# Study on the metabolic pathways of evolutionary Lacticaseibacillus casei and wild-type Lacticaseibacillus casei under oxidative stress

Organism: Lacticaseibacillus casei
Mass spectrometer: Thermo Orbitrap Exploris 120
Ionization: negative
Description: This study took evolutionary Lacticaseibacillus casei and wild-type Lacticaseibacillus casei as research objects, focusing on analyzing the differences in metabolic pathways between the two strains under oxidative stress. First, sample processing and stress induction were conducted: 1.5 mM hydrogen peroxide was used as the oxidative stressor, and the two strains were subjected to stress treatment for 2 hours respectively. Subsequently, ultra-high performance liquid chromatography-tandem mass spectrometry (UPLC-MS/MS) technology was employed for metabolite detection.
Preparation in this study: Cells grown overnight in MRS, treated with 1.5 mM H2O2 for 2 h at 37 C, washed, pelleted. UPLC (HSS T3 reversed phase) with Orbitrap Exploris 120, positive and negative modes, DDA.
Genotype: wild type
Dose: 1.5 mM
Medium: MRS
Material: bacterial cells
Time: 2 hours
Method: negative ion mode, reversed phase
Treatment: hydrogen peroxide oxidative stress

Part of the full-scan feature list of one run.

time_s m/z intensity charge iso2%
194 550.250 5.7e5 2 -
194 778.344 5.6e5 1 -
194 529.226 4.2e5 - -
195 509.273 2.2e6 1 -
195 633.290 2.1e6 - -
195 495.223 1.1e6 1 -
195 614.352 6.8e5 1 -
195 459.210 6.1e5 - -
195 420.141 4.1e5 - -
195 569.294 3.3e6 1 6
195 884.401 2.6e6 1 -
195 355.199 2.5e6 1 -
195 369.214 2.4e6 1 -
195 608.224 1.1e6 1 -
195 679.342 6.7e5 1 -
195 754.377 6.5e5 1 -
195 553.300 4.9e5 - -
195 809.878 7.6e5 2 -
195 314.172 6.9e5 - -
195 866.375 5.0e5 2 -
195 437.179 4.7e5 - -
195 710.822 4.3e5 - -
195 804.364 4.3e5 - -
195 222.077 2.3e6 1 -
195 246.135 1.1e6 - -
195 634.289 8.6e5 1 -
195 156.103 8.0e5 - -
195 405.177 4.5e5 - -
195 320.162 4.3e5 - -
196 158.082 2.0e6 - -
196 284.162 1.8e6 1 -
196 812.380 1.2e6 1 -
196 350.136 1.2e6 1 -
196 407.157 1.1e6 1 -
196 284.125 9.3e5 - -
196 209.045 8.9e5 - -
196 552.231 8.6e5 1 -
196 380.146 6.8e5 - -
196 656.362 5.3e5 1 -
196 901.405 4.5e5 2 -
196 344.219 4.4e5 - -
196 663.300 1.7e6 1 -
196 844.866 1.2e6 1 -
196 292.130 7.8e5 - -
196 751.328 7.2e5 1 -
196 657.274 5.9e5 2 -
196 658.281 5.5e5 - -
196 401.204 5.2e5 - -
196 585.288 4.2e5 - -
196 499.216 1.0e6 1 -
196 934.466 8.4e5 1 -
196 457.194 7.9e5 - -
196 293.151 5.9e5 - -
196 71.368 4.8e5 - -
196 501.184 4.4e5 - -
196 509.238 4.3e5 - -
196 303.062 1.4e6 1 -
196 364.128 1.4e6 1 -
196 596.305 1.4e6 1 -
196 336.120 1.2e6 1 -
196 413.204 6.8e5 - -
196 780.851 6.5e5 2 -
196 840.887 5.0e5 2 -
196 566.294 4.7e5 - -
196 74.705 4.4e5 - -
197 638.279 1.5e6 2 -
197 585.253 7.3e5 - -
197 371.194 5.3e5 - -
197 864.459 5.1e5 1 -
197 457.243 4.9e5 - -
197 997.460 1.3e6 1 -
197 426.199 1.3e6 1 -
197 298.177 1.2e6 1 -
197 385.209 9.8e5 - -
197 397.221 5.3e5 - -
197 955.460 4.8e5 - -
197 472.241 2.6e6 1 -
197 776.395 1.5e6 1 -
197 833.419 1.1e6 1 -
197 829.387 9.1e5 1 -
197 365.157 7.6e5 - -
197 900.951 7.5e5 2 -
197 539.248 6.6e5 - -
197 594.326 6.3e5 - -
197 78.146 4.8e5 - -
197 710.350 4.3e5 - -
197 280.083 4.3e5 - -
198 580.310 3.4e6 1 -
198 877.443 3.0e6 1 14
198 326.209 2.2e6 1 -
198 498.221 6.1e5 - -
198 551.284 5.8e5 1 -
198 729.395 5.1e5 1 -
198 953.967 4.9e5 2 -
198 656.291 4.4e5 - -
198 628.310 1.3e6 1 15
198 514.216 9.7e5 1 -
198 308.135 8.8e5 - -
198 371.266 8.2e5 - -
198 513.268 8.0e5 - -
